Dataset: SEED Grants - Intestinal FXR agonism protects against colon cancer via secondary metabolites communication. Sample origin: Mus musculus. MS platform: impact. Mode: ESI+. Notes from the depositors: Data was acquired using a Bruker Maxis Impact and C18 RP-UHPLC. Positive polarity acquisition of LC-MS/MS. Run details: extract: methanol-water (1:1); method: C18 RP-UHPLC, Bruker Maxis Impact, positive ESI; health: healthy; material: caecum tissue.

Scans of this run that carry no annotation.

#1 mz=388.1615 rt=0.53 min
m/z | 110.0372 | 120.0810 | 136.0118 | 137.0444 | 138.0544 | 153.0411 | 154.0331 | 166.0810 | 178.0874 | 184.0945 | 185.1001 | 202.1079 | 203.1161 | 212.1013 | 220.1186 | 221.1197 | 223.0826 | 224.0850
rel. int. | 1 | 3 | 3 | 2 | 1 | 57 | 2 | 2 | 3 | 2 | 2 | 3 | 1 | 1 | 6 | 3 | 100 | 11

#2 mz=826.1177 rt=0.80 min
m/z | 146.0603 | 188.0702 | 189.0734 | 205.0969 | 206.1009 | 540.0034 | 622.0291 | 623.0307 | 624.0353
rel. int. | 3 | 29 | 4 | 9 | 1 | 2 | 100 | 13 | 2

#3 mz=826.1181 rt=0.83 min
m/z | 146.0595 | 188.0702 | 189.0733 | 205.0964 | 206.1001 | 540.0051 | 622.0286 | 623.0332 | 624.0341
rel. int. | 3 | 34 | 3 | 9 | 1 | 2 | 100 | 14 | 2

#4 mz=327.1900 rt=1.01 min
m/z | 98.0213 | 116.0801 | 151.0851 | 152.0959 | 174.0661 | 186.1240 | 197.0993 | 198.1062 | 199.1040 | 213.0924 | 213.1223 | 218.0594 | 242.0911 | 265.1535 | 267.1743 | 272.1251 | 282.1833 | 327.1902
rel. int. | 6 | 10 | 17 | 7 | 8 | 7 | 15 | 9 | 9 | 10 | 18 | 6 | 10 | 10 | 9 | 8 | 35 | 100

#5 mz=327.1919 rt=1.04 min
m/z | 107.0839 | 141.1014 | 151.0900 | 157.0993 | 176.9329 | 186.1224 | 196.0334 | 197.0921 | 200.0675 | 212.1151 | 213.1236 | 223.1070 | 234.0055 | 239.1377 | 276.0862 | 279.1224 | 282.1836 | 327.1913
rel. int. | 8 | 10 | 13 | 7 | 8 | 16 | 8 | 7 | 8 | 8 | 23 | 13 | 8 | 9 | 9 | 7 | 9 | 100

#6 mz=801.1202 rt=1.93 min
m/z | 175.0362 | 180.0979 | 181.1158 | 183.0989 | 189.0452 | 195.0114 | 220.0688 | 441.0868 | 460.8828 | 477.0303 | 495.9465 | 567.4616 | 615.3037 | 622.0287 | 644.0096 | 645.0190 | 669.1490 | 761.9227
rel. int. | 6 | 23 | 7 | 5 | 6 | 5 | 6 | 5 | 6 | 7 | 5 | 5 | 6 | 6 | 100 | 35 | 5 | 6

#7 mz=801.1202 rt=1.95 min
m/z | 175.0259 | 180.0976 | 183.1120 | 197.0957 | 198.1125 | 427.0340 | 449.1979 | 474.1862 | 493.2672 | 499.5061 | 538.2703 | 561.8541 | 578.0013 | 622.0258 | 644.0104 | 645.0165 | 673.0681 | 675.1754
rel. int. | 4 | 19 | 6 | 4 | 5 | 5 | 7 | 4 | 5 | 6 | 4 | 4 | 4 | 7 | 100 | 15 | 4 | 4

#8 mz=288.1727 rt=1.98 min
m/z | 129.0701 | 130.0733 | 132.0789 | 141.0665 | 144.0795 | 155.0678 | 156.0794 | 166.0659 | 167.0726 | 168.0792 | 169.0777 | 172.0823 | 183.0917 | 184.0937 | 194.0348 | 204.9977 | 229.0961 | 230.0987
rel. int. | 10 | 11 | 11 | 11 | 13 | 10 | 86 | 8 | 7 | 42 | 25 | 8 | 100 | 14 | 7 | 7 | 30 | 9

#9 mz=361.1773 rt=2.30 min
m/z | 105.0337 | 122.0588 | 132.1010 | 136.0741 | 151.0826 | 174.0765 | 186.0768 | 187.0821 | 188.0935 | 213.1243 | 214.0703 | 263.1369 | 277.0875 | 315.0616 | 317.1853 | 341.2264 | 345.1659 | 361.1739
rel. int. | 21 | 8 | 8 | 10 | 8 | 6 | 12 | 8 | 26 | 20 | 7 | 12 | 6 | 6 | 6 | 7 | 7 | 100

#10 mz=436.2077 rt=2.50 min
m/z | 112.1126 | 129.1024 | 136.0745 | 147.1121 | 148.0466 | 162.0902 | 163.0927 | 167.0788 | 167.1178 | 179.0723 | 200.0717 | 204.1428 | 235.1043 | 248.1604 | 275.1719 | 276.1813 | 323.1277 | 324.1305
rel. int. | 19 | 4 | 15 | 5 | 5 | 100 | 9 | 9 | 4 | 4 | 5 | 4 | 5 | 14 | 17 | 5 | 11 | 6

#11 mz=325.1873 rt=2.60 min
m/z | 123.0572 | 124.1129 | 125.1129 | 132.0766 | 136.0855 | 138.1281 | 152.1093 | 158.0791 | 166.1215 | 181.0981 | 182.0913 | 183.0987 | 191.0821 | 194.1183 | 195.1198 | 208.1087 | 263.1880 | 307.1747
rel. int. | 8 | 7 | 8 | 58 | 39 | 12 | 12 | 7 | 15 | 6 | 100 | 9 | 19 | 40 | 14 | 13 | 9 | 8

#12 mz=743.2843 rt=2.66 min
m/z | 199.0802 | 217.1217 | 256.0858 | 258.1050 | 286.1032 | 389.1944 | 397.1335 | 415.1432 | 416.1441 | 417.1509 | 482.2155 | 500.2309 | 501.2281 | 501.2620 | 510.2194 | 513.1230 | 528.2332 | 645.3109
rel. int. | 14 | 12 | 11 | 12 | 43 | 11 | 27 | 100 | 11 | 11 | 11 | 15 | 13 | 12 | 26 | 16 | 26 | 12

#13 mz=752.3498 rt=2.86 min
m/z | 173.0909 | 186.0877 | 201.0900 | 202.0898 | 212.1038 | 216.1013 | 217.0806 | 230.1135 | 235.0965 | 242.1463 | 254.1547 | 286.1353 | 301.1542 | 414.1988 | 513.2621 | 527.2146 | 615.2728 | 622.0313
rel. int. | 16 | 100 | 31 | 19 | 16 | 18 | 58 | 17 | 18 | 14 | 14 | 15 | 14 | 41 | 39 | 17 | 19 | 19

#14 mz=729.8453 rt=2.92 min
m/z | 104.0526 | 133.0610 | 174.0883 | 202.0810 | 203.0668 | 203.1216 | 220.0932 | 231.1169 | 246.0899 | 252.1104 | 316.1267 | 317.1104 | 334.1363 | 365.1913 | 567.3060 | 595.3029 | 664.3212 | 709.3464
rel. int. | 31 | 51 | 22 | 60 | 67 | 100 | 87 | 84 | 31 | 21 | 33 | 59 | 35 | 24 | 21 | 41 | 25 | 40

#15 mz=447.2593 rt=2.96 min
m/z | 128.0701 | 166.0846 | 179.0924 | 183.0788 | 195.1137 | 196.1147 | 221.1254 | 259.1490 | 261.1660 | 269.1327 | 278.1629 | 278.1957 | 279.1647 | 323.1844 | 324.1890 | 325.1875 | 384.2250 | 447.2581
rel. int. | 5 | 5 | 5 | 4 | 43 | 6 | 4 | 7 | 4 | 4 | 23 | 5 | 5 | 100 | 23 | 5 | 9 | 44

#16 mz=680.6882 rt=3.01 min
m/z | 86.0954 | 110.0601 | 221.0945 | 223.1393 | 231.1320 | 281.1143 | 299.1222 | 303.1537 | 346.1473 | 355.1499 | 451.1509 | 454.5556 | 475.2799 | 540.0130 | 601.3423 | 622.0297 | 623.0353 | 629.1016
rel. int. | 4 | 4 | 4 | 4 | 5 | 4 | 12 | 3 | 3 | 3 | 5 | 3 | 3 | 3 | 3 | 100 | 13 | 4

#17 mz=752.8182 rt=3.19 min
m/z | 144.0644 | 189.0871 | 199.0706 | 217.0817 | 219.0790 | 234.1465 | 242.1129 | 247.0731 | 314.0968 | 332.1087 | 333.1134 | 348.1211 | 397.2078 | 463.1445 | 508.2401 | 525.2678 | 534.1816 | 624.3336
rel. int. | 26 | 36 | 61 | 45 | 18 | 34 | 15 | 17 | 69 | 100 | 21 | 19 | 31 | 16 | 19 | 26 | 19 | 17

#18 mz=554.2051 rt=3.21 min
m/z | 130.0906 | 147.1111 | 169.1317 | 173.1300 | 174.0765 | 180.1032 | 181.0905 | 183.1018 | 184.1058 | 213.1214 | 252.1844 | 297.1540 | 316.1476 | 371.1329 | 499.3526 | 535.3676 | 551.3807 | 552.3819
rel. int. | 12 | 15 | 8 | 7 | 7 | 8 | 7 | 100 | 10 | 11 | 7 | 7 | 7 | 6 | 7 | 8 | 13 | 7

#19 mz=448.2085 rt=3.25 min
m/z | 126.1281 | 136.0780 | 166.0853 | 193.0991 | 194.0963 | 201.1255 | 217.1352 | 243.1115 | 261.1229 | 277.1180 | 279.1318 | 280.1352 | 301.1534 | 306.1238 | 323.1212 | 324.1314 | 325.1315 | 448.2072
rel. int. | 9 | 9 | 20 | 26 | 8 | 9 | 7 | 12 | 12 | 15 | 23 | 8 | 13 | 12 | 10 | 100 | 16 | 26

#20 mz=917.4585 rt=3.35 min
m/z | 258.1088 | 373.1327 | 426.1614 | 444.1707 | 474.2925 | 512.2377 | 515.2095 | 543.2424 | 572.2355 | 573.2310 | 614.2819 | 657.3143 | 685.3159 | 686.3183 | 768.3511 | 786.3640 | 899.4502 | 917.4564
rel. int. | 21 | 22 | 15 | 41 | 14 | 14 | 38 | 14 | 41 | 16 | 22 | 21 | 73 | 21 | 20 | 35 | 19 | 100

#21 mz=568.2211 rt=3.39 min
m/z | 136.0752 | 166.0857 | 182.0924 | 183.1011 | 196.1113 | 197.1185 | 198.1201 | 199.1264
rel. int. | 1 | 1 | 1 | 1 | 10 | 100 | 17 | 1

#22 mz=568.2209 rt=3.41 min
m/z | 183.1019 | 196.1119 | 197.1177 | 198.1217
rel. int. | 2 | 12 | 100 | 16

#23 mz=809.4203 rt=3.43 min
m/z | 128.0694 | 156.0664 | 174.0749 | 181.0501 | 213.1236 | 213.1600 | 216.1337 | 221.0931 | 231.1317 | 232.1371 | 239.1045 | 275.1246 | 281.1125 | 282.1198 | 299.1243 | 300.1250 | 317.1326 | 353.2208
rel. int. | 12 | 34 | 11 | 10 | 38 | 12 | 12 | 24 | 100 | 14 | 10 | 10 | 31 | 12 | 94 | 15 | 48 | 14

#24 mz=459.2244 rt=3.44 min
m/z | 112.1108 | 120.0813 | 136.0763 | 158.0967 | 164.0721 | 165.0753 | 168.0785 | 185.1079 | 197.1284 | 215.1387 | 216.1433 | 228.0772 | 243.1322 | 271.0780 | 298.1898 | 314.0896 | 332.0989 | 333.0986
rel. int. | 26 | 8 | 18 | 30 | 38 | 10 | 12 | 62 | 15 | 100 | 10 | 11 | 31 | 8 | 24 | 24 | 93 | 24

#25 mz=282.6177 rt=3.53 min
m/z | 98.0574 | 99.0609 | 106.0698 | 107.0541 | 115.0523 | 148.0387 | 182.0880 | 183.0989 | 184.1141 | 192.0770 | 196.1130 | 197.1185 | 198.1249 | 210.1209 | 211.1335 | 212.1390 | 225.1407 | 226.1199
rel. int. | 12 | 20 | 17 | 11 | 10 | 10 | 11 | 25 | 10 | 8 | 13 | 100 | 23 | 8 | 14 | 12 | 8 | 9

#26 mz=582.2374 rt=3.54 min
m/z | 196.1124 | 197.1170 | 210.1285 | 211.1335 | 212.1373 | 213.1375 | 456.2743
rel. int. | 2 | 8 | 10 | 100 | 17 | 1 | 3

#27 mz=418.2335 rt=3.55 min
m/z | 146.0987 | 175.0858 | 179.0952 | 180.0983 | 193.0969 | 194.0818 | 205.0946 | 209.1345 | 243.1124 | 249.1610 | 255.1398 | 256.0996 | 261.1239 | 286.1478 | 293.1486 | 294.1558 | 295.1684 | 418.2292
rel. int. | 17 | 14 | 13 | 29 | 43 | 17 | 15 | 14 | 18 | 47 | 10 | 12 | 17 | 12 | 31 | 100 | 11 | 13

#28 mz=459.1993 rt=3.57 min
m/z | 106.0667 | 107.0706 | 141.1443 | 158.0965 | 166.0859 | 167.0900 | 183.1049 | 184.1022 | 185.1063 | 197.1292 | 234.1015 | 238.1152 | 273.1652 | 274.0926 | 275.0938 | 282.2569 | 297.1240 | 334.1103
rel. int. | 9 | 4 | 4 | 5 | 100 | 13 | 8 | 4 | 12 | 5 | 4 | 4 | 4 | 34 | 7 | 5 | 4 | 4

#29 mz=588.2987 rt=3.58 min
m/z | 129.1012 | 156.0775 | 173.1311 | 180.1021 | 187.1424 | 196.1138 | 197.1195 | 198.1241 | 211.1006 | 211.1317 | 228.0937 | 228.1334 | 245.1921 | 255.1095 | 273.1208 | 299.1369 | 342.1324 | 586.3070
rel. int. | 15 | 14 | 20 | 21 | 30 | 15 | 100 | 13 | 13 | 17 | 23 | 13 | 18 | 15 | 19 | 13 | 21 | 15

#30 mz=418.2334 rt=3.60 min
m/z | 162.0916 | 166.0873 | 175.0854 | 179.0920 | 180.1005 | 193.0968 | 194.0816 | 205.0964 | 233.0927 | 247.1440 | 249.1593 | 250.1648 | 275.1388 | 293.1499 | 294.1569 | 295.1606 | 319.1678 | 418.2334
rel. int. | 6 | 9 | 6 | 4 | 9 | 50 | 4 | 13 | 4 | 7 | 43 | 8 | 6 | 22 | 100 | 17 | 4 | 18

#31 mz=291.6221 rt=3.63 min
m/z | 98.0577 | 99.0594 | 101.0626 | 106.0688 | 120.0790 | 130.0632 | 132.0424 | 144.1008 | 148.0401 | 183.1044 | 196.1113 | 197.1177 | 198.1229 | 210.1292 | 211.1348 | 212.1427 | 214.1207 | 229.1429
rel. int. | 7 | 11 | 7 | 26 | 8 | 6 | 7 | 6 | 13 | 12 | 16 | 100 | 19 | 10 | 33 | 9 | 25 | 8

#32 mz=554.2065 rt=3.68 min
m/z | 130.0854 | 148.0047 | 156.0768 | 182.0937 | 183.1023 | 184.1039 | 202.0876 | 239.1827 | 270.1728 | 324.1656 | 354.1490 | 438.2117 | 481.3366 | 499.3363 | 510.2514 | 517.3599 | 535.3825 | 552.4349
rel. int. | 10 | 5 | 9 | 21 | 100 | 5 | 6 | 5 | 5 | 5 | 7 | 5 | 8 | 5 | 6 | 7 | 12 | 6

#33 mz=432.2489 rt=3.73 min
m/z | 132.0807 | 147.0901 | 166.0870 | 175.0853 | 179.0942 | 183.1038 | 193.0965 | 194.1016 | 205.0982 | 207.1127 | 261.1582 | 263.1757 | 264.1762 | 301.1574 | 307.1648 | 308.1721 | 309.1765 | 432.2480
rel. int. | 4 | 5 | 5 | 5 | 4 | 8 | 47 | 4 | 15 | 7 | 7 | 30 | 6 | 4 | 19 | 100 | 13 | 15

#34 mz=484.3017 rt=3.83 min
m/z | 110.0722 | 156.0775 | 164.0718 | 180.1012 | 181.0891 | 182.0956 | 183.1023 | 197.1187 | 287.1412 | 393.1783 | 420.2850 | 421.2760 | 438.2973 | 439.3015 | 440.3072 | 466.2885 | 467.2831 | 484.3018
rel. int. | 2 | 7 | 3 | 2 | 3 | 35 | 100 | 3 | 2 | 2 | 6 | 2 | 6 | 3 | 2 | 7 | 2 | 36

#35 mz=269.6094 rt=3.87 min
m/z | 119.0826 | 120.0811 | 152.0630 | 155.0858 | 166.0757 | 167.0846 | 170.1022 | 182.0987 | 183.0387 | 183.1016 | 184.1088 | 185.1127 | 186.1332 | 198.0658 | 199.0699 | 216.1046 | 240.8744 | 246.1288
rel. int. | 5 | 4 | 5 | 4 | 14 | 7 | 4 | 11 | 4 | 100 | 36 | 9 | 4 | 9 | 21 | 4 | 4 | 5

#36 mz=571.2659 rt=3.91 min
m/z | 182.0960 | 183.1010 | 184.1071 | 199.1218 | 215.1198 | 264.1226 | 265.1092 | 281.1318 | 282.1353 | 283.1430 | 284.1372 | 301.1513 | 315.1320 | 356.1601 | 409.1765 | 553.2571 | 569.3469 | 571.2650
rel. int. | 3 | 10 | 4 | 4 | 3 | 20 | 11 | 3 | 6 | 7 | 3 | 3 | 5 | 8 | 3 | 4 | 3 | 100

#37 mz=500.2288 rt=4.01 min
m/z | 182.0909 | 183.1006 | 196.1114 | 197.1179 | 198.1217
rel. int. | 2 | 1 | 12 | 100 | 11

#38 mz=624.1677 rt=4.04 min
m/z | 331.9561 | 351.9595 | 393.9705 | 413.9771 | 415.9730 | 455.9877 | 457.9849 | 466.2322 | 475.9924 | 477.9883 | 540.0065 | 541.0099 | 558.0167 | 622.0280 | 624.1674
rel. int. | 2 | 1 | 3 | 2 | 1 | 3 | 1 | 1 | 3 | 5 | 13 | 2 | 4 | 100 | 2

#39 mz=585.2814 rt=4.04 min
m/z | 126.0899 | 159.0888 | 181.0848 | 183.1044 | 197.1197 | 198.1312 | 211.1398 | 252.1020 | 277.1348 | 278.1376 | 279.1386 | 296.1473 | 297.1553 | 329.1447 | 345.1443 | 558.0135 | 583.3698 | 585.2819
rel. int. | 3 | 3 | 3 | 10 | 18 | 3 | 6 | 3 | 4 | 5 | 4 | 5 | 8 | 5 | 3 | 4 | 5 | 100

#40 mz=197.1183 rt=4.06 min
m/z | 129.0693 | 135.0923 | 137.0467 | 152.0645 | 154.0734 | 155.0836 | 156.0871 | 161.0576 | 166.0755 | 167.0825 | 180.0766 | 181.0857 | 182.0941 | 183.0958 | 194.0965 | 195.1039 | 195.1357 | 197.1176
rel. int. | 4 | 4 | 3 | 4 | 25 | 83 | 9 | 3 | 13 | 5 | 5 | 26 | 39 | 4 | 5 | 13 | 3 | 100

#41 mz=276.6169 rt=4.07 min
m/z | 99.0632 | 119.0721 | 131.0890 | 151.0851 | 155.0823 | 166.0779 | 169.0880 | 171.1045 | 176.0702 | 181.0887 | 182.0962 | 183.1024 | 184.1069 | 196.1124 | 197.1188 | 198.1215 | 200.1034 | 272.1405
rel. int. | 3 | 4 | 2 | 2 | 2 | 2 | 5 | 2 | 2 | 2 | 15 | 100 | 11 | 8 | 28 | 7 | 2 | 3

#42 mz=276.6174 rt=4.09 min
m/z | 95.0844 | 112.1142 | 120.0778 | 121.0781 | 123.0641 | 167.0236 | 169.0817 | 170.0766 | 182.0990 | 183.1012 | 184.1082 | 188.1080 | 196.1069 | 197.1172 | 198.1218 | 212.1105 | 263.0672 | 266.7983
rel. int. | 6 | 6 | 10 | 6 | 7 | 7 | 8 | 13 | 20 | 100 | 14 | 7 | 23 | 39 | 6 | 6 | 6 | 6

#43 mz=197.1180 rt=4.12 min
m/z | 117.0710 | 129.0750 | 136.0433 | 142.0752 | 149.0100 | 151.0259 | 153.0689 | 154.0731 | 155.0828 | 156.0878 | 166.0743 | 168.0957 | 176.9746 | 181.0864 | 182.0942 | 183.0995 | 195.1008 | 197.1180
rel. int. | 6 | 5 | 4 | 8 | 4 | 4 | 14 | 24 | 86 | 4 | 11 | 8 | 5 | 40 | 42 | 21 | 10 | 100

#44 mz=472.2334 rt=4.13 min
m/z | 166.0754 | 181.0862 | 182.0959 | 183.1024 | 184.1056
rel. int. | 1 | 1 | 13 | 100 | 17

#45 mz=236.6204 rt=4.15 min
m/z | 103.0540 | 128.0494 | 146.0577 | 162.0542 | 165.0699 | 166.0762 | 167.0768 | 168.0789 | 172.0411 | 174.0522 | 180.0822 | 181.0867 | 182.0953 | 183.1024 | 184.1067 | 198.0669 | 199.0734 | 200.0787
rel. int. | 2 | 3 | 5 | 3 | 6 | 28 | 9 | 3 | 2 | 2 | 3 | 7 | 17 | 100 | 17 | 3 | 18 | 3

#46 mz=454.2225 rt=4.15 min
m/z | 110.0709 | 116.0691 | 120.0814 | 165.0681 | 180.0756 | 182.0945 | 183.0708 | 183.1023 | 184.1076 | 205.1702 | 215.1814 | 224.1083 | 263.1183 | 287.1364 | 323.2342 | 334.1752 | 369.1926 | 385.2520
rel. int. | 2 | 2 | 1 | 1 | 2 | 11 | 2 | 100 | 17 | 1 | 1 | 2 | 1 | 1 | 2 | 2 | 2 | 1

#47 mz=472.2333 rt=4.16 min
m/z | 182.0960 | 183.1022 | 184.1054
rel. int. | 14 | 100 | 12

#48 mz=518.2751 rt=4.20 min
m/z | 180.1009 | 183.1039 | 196.1121 | 197.1169 | 198.1214 | 210.1291 | 211.1340 | 212.1380 | 225.1118 | 324.1101 | 455.2750 | 456.2752 | 457.2769 | 458.2547 | 500.2621 | 503.2473 | 516.2516 | 518.2747
rel. int. | 2 | 3 | 5 | 45 | 4 | 8 | 100 | 11 | 2 | 2 | 2 | 10 | 3 | 2 | 3 | 2 | 1 | 9

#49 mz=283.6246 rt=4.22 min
m/z | 98.0539 | 119.0728 | 120.0821 | 121.0516 | 146.0576 | 158.0938 | 182.0935 | 183.1032 | 185.1181 | 196.1124 | 197.1177 | 198.1228 | 199.1214 | 210.1273 | 211.1343 | 212.1396 | 214.1208 | 232.1368
rel. int. | 1 | 2 | 1 | 1 | 1 | 3 | 3 | 3 | 2 | 14 | 100 | 13 | 2 | 3 | 19 | 6 | 3 | 2

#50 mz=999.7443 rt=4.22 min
m/z | 129.1034 | 146.0784 | 156.0657 | 180.0652 | 181.0500 | 213.1244 | 219.1162 | 221.0916 | 231.1346 | 232.1370 | 239.1025 | 245.1492 | 275.1234 | 281.1103 | 299.1248 | 300.1240 | 317.1339 | 318.1416
rel. int. | 5 | 5 | 15 | 7 | 5 | 20 | 6 | 11 | 100 | 8 | 10 | 23 | 15 | 17 | 70 | 9 | 39 | 10

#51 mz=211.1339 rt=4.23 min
m/z | 107.0500 | 112.0739 | 112.1146 | 137.0906 | 154.0758 | 165.0782 | 166.0740 | 167.0878 | 168.0911 | 169.0950 | 170.1067 | 184.0770 | 193.0863 | 195.1008 | 196.1072 | 199.0727 | 209.1103 | 211.1324
rel. int. | 4 | 5 | 7 | 5 | 4 | 9 | 24 | 13 | 28 | 8 | 4 | 4 | 4 | 85 | 27 | 14 | 4 | 100

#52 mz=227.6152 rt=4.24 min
m/z | 91.0520 | 116.0494 | 124.0637 | 144.0421 | 165.0703 | 166.0767 | 167.0728 | 168.0860 | 169.0927 | 172.0372 | 173.0415 | 174.0532 | 181.0835 | 182.0946 | 183.1017 | 184.1073 | 185.1080 | 199.0718
rel. int. | 6 | 7 | 5 | 15 | 15 | 22 | 5 | 6 | 9 | 11 | 5 | 7 | 15 | 30 | 100 | 13 | 12 | 13

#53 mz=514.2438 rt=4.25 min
m/z | 183.1010 | 196.1123 | 197.1184 | 198.1243 | 210.1275 | 211.0991 | 211.1334 | 212.1375 | 497.3357
rel. int. | 2 | 2 | 11 | 1 | 11 | 4 | 100 | 14 | 1

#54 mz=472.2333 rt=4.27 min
m/z | 182.0958 | 183.1021 | 184.1054
rel. int. | 12 | 100 | 13

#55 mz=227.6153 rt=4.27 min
m/z | 91.0519 | 92.0537 | 107.0141 | 116.0452 | 119.0656 | 146.0584 | 157.0895 | 165.0702 | 166.0761 | 167.0801 | 168.0791 | 172.0377 | 180.0809 | 181.0865 | 182.0968 | 183.1029 | 184.1051 | 199.0735
rel. int. | 4 | 5 | 3 | 4 | 3 | 4 | 3 | 16 | 41 | 8 | 4 | 9 | 5 | 17 | 12 | 100 | 13 | 16

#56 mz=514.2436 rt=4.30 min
m/z | 183.1041 | 184.0885 | 196.1128 | 197.1179 | 198.1204 | 210.0901 | 210.1274 | 211.0971 | 211.1333 | 212.1022 | 212.1364 | 225.1093 | 227.1277 | 228.1324 | 253.1066 | 299.1140 | 480.2100 | 512.3286
rel. int. | 3 | 2 | 2 | 10 | 2 | 6 | 12 | 52 | 100 | 7 | 13 | 1 | 7 | 1 | 2 | 2 | 1 | 1

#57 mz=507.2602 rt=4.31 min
m/z | 154.0616 | 171.0924 | 172.0926 | 180.1020 | 183.1045 | 197.1181 | 198.1206 | 203.0833 | 215.0813 | 225.1143 | 235.1225 | 307.1436 | 308.1501 | 309.1556 | 382.1731 | 383.1775 | 434.2396 | 507.2597
rel. int. | 23 | 78 | 17 | 28 | 19 | 45 | 26 | 22 | 19 | 22 | 37 | 100 | 56 | 60 | 12 | 16 | 15 | 16

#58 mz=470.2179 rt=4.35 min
m/z | 139.0491 | 181.0864 | 182.0955 | 183.1025 | 184.1052 | 185.1084 | 338.2546 | 413.2888 | 467.2739
rel. int. | 2 | 1 | 10 | 100 | 15 | 1 | 2 | 1 | 2

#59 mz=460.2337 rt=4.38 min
m/z | 174.1123 | 181.0851 | 182.0941 | 183.1025 | 184.1069 | 196.1122 | 197.1176 | 198.1221 | 199.1249 | 211.0972 | 211.1335 | 212.0996 | 213.1063 | 369.0916 | 445.2419 | 457.3113
rel. int. | 2 | 1 | 2 | 17 | 4 | 11 | 100 | 17 | 2 | 15 | 3 | 1 | 1 | 4 | 1 | 1

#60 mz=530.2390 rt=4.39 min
m/z | 110.0713 | 126.0901 | 137.0583 | 156.0755 | 167.0789 | 183.1018 | 184.0875 | 195.1086 | 197.1186 | 202.0801 | 210.1293 | 211.0968 | 211.1339 | 224.1059 | 225.1132 | 226.1167 | 241.1451 | 242.1462
rel. int. | 3 | 3 | 3 | 4 | 2 | 33 | 10 | 2 | 12 | 3 | 4 | 4 | 6 | 9 | 100 | 16 | 13 | 4

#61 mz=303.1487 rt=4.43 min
m/z | 106.0711 | 119.0742 | 120.0801 | 158.0956 | 174.0922 | 183.1043 | 185.1177 | 195.1044 | 196.1119 | 197.1178 | 198.1219 | 210.1266 | 211.1336 | 212.1399 | 213.1439 | 221.1446 | 230.1542 | 286.1592
rel. int. | 1 | 4 | 2 | 3 | 2 | 7 | 2 | 2 | 22 | 100 | 18 | 7 | 57 | 15 | 1 | 2 | 5 | 5

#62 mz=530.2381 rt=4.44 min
m/z | 177.0764 | 178.0858 | 182.0941 | 183.1032 | 184.0867 | 197.1178 | 198.1210 | 199.1233 | 224.1062 | 225.1127 | 226.1149 | 227.1206 | 241.1073 | 528.3393
rel. int. | 1 | 1 | 4 | 25 | 9 | 24 | 8 | 1 | 11 | 100 | 13 | 2 | 3 | 1

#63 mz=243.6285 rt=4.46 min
m/z | 146.0593 | 147.0433 | 155.0847 | 163.0630 | 166.0757 | 167.0804 | 168.0805 | 169.0887 | 180.0800 | 181.0866 | 182.0959 | 183.1025 | 184.1066 | 196.1115 | 197.1181 | 198.1216 | 200.0707 | 200.1046
rel. int. | 2 | 2 | 3 | 3 | 4 | 2 | 1 | 4 | 2 | 3 | 18 | 100 | 15 | 6 | 34 | 6 | 1 | 2

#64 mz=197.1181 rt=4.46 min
m/z | 129.0682 | 136.0414 | 153.0682 | 154.0775 | 155.0836 | 155.1806 | 156.0874 | 165.0673 | 166.0744 | 167.0802 | 168.0901 | 169.0961 | 180.0813 | 181.0866 | 182.0935 | 183.0989 | 195.1027 | 197.1175
rel. int. | 6 | 1 | 9 | 17 | 66 | 1 | 5 | 1 | 12 | 3 | 6 | 1 | 5 | 31 | 47 | 10 | 9 | 100

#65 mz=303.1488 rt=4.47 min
m/z | 119.0737 | 120.0783 | 154.0739 | 158.0959 | 176.0726 | 182.0938 | 183.1031 | 184.1060 | 196.1114 | 197.1180 | 198.1197 | 199.1236 | 210.1275 | 211.1341 | 212.1385 | 230.1530 | 231.1574 | 286.1571
rel. int. | 8 | 3 | 2 | 3 | 3 | 3 | 8 | 4 | 16 | 100 | 21 | 5 | 3 | 62 | 13 | 7 | 3 | 4

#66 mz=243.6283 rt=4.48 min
m/z | 99.0637 | 131.0709 | 146.0576 | 155.0820 | 156.0804 | 163.0618 | 166.0763 | 168.0817 | 169.0875 | 170.0759 | 181.0857 | 182.0954 | 183.1021 | 184.1060 | 195.1013 | 196.1109 | 197.1174 | 198.1226
rel. int. | 2 | 3 | 2 | 3 | 2 | 3 | 2 | 2 | 3 | 3 | 3 | 26 | 100 | 17 | 2 | 7 | 34 | 7

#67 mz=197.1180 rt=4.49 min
m/z | 129.0667 | 131.0716 | 144.0414 | 147.0491 | 153.0666 | 154.0745 | 154.1005 | 155.0832 | 156.0888 | 166.0740 | 167.0809 | 168.0860 | 173.0289 | 176.9781 | 181.0865 | 182.0946 | 183.0893 | 197.1179
rel. int. | 7 | 7 | 6 | 7 | 10 | 15 | 7 | 84 | 19 | 18 | 9 | 10 | 6 | 11 | 41 | 89 | 9 | 100

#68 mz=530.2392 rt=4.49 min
m/z | 182.0946 | 183.1021 | 184.0871 | 185.0905 | 224.1064 | 225.1127 | 226.1161 | 227.1185
rel. int. | 3 | 28 | 8 | 1 | 10 | 100 | 15 | 1

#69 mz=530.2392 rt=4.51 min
m/z | 182.0963 | 183.1021 | 184.0868 | 197.1197 | 211.1342 | 224.1063 | 225.1126 | 226.1164
rel. int. | 3 | 32 | 9 | 2 | 1 | 11 | 100 | 15

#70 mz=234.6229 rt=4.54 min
m/z | 92.0502 | 130.0635 | 144.0430 | 154.0735 | 156.0904 | 166.0764 | 167.0742 | 169.0643 | 170.0606 | 172.0399 | 180.0837 | 181.0852 | 182.1026 | 183.1017 | 184.1020 | 196.1118 | 197.1187 | 198.1207
rel. int. | 11 | 7 | 5 | 6 | 7 | 16 | 9 | 5 | 8 | 20 | 6 | 9 | 10 | 100 | 18 | 7 | 73 | 27

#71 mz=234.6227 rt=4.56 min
m/z | 91.0488 | 92.0507 | 99.0636 | 116.0487 | 144.0435 | 145.0476 | 146.0579 | 155.0842 | 163.0628 | 172.0401 | 181.0826 | 182.0951 | 183.1021 | 184.1065 | 196.1105 | 197.1183 | 198.1251 | 200.1086
rel. int. | 6 | 7 | 7 | 13 | 13 | 6 | 11 | 10 | 5 | 14 | 10 | 45 | 100 | 15 | 18 | 68 | 7 | 10

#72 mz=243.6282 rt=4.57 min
m/z | 91.0480 | 92.0527 | 99.0625 | 116.0494 | 144.0439 | 155.0829 | 163.0619 | 166.0751 | 172.0390 | 173.0411 | 181.0862 | 182.0953 | 183.1020 | 184.1058 | 196.1112 | 197.1178 | 198.1220 | 200.1056
rel. int. | 5 | 4 | 13 | 7 | 11 | 4 | 4 | 3 | 24 | 3 | 9 | 25 | 100 | 14 | 14 | 100 | 18 | 7

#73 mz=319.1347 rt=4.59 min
m/z | 106.0712 | 115.0545 | 120.0800 | 122.0587 | 124.0476 | 182.0962 | 183.0503 | 195.1037 | 196.1115 | 197.1176 | 198.1201 | 210.1269 | 211.1333 | 212.1375 | 213.1393 | 230.1512 | 278.0713 | 315.1882
rel. int. | 2 | 2 | 5 | 2 | 2 | 2 | 2 | 6 | 4 | 54 | 12 | 7 | 100 | 16 | 2 | 3 | 2 | 2

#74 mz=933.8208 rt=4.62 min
m/z | 129.1016 | 130.0519 | 136.0743 | 147.0772 | 183.1038 | 229.0925 | 243.1332 | 260.1585 | 261.1568 | 314.1746 | 342.1741 | 343.1785 | 455.2553 | 526.2986 | 573.3547 | 598.2945 | 621.3207 | 654.3534
rel. int. | 24 | 53 | 16 | 63 | 28 | 84 | 17 | 100 | 16 | 16 | 85 | 16 | 42 | 35 | 30 | 18 | 21 | 20
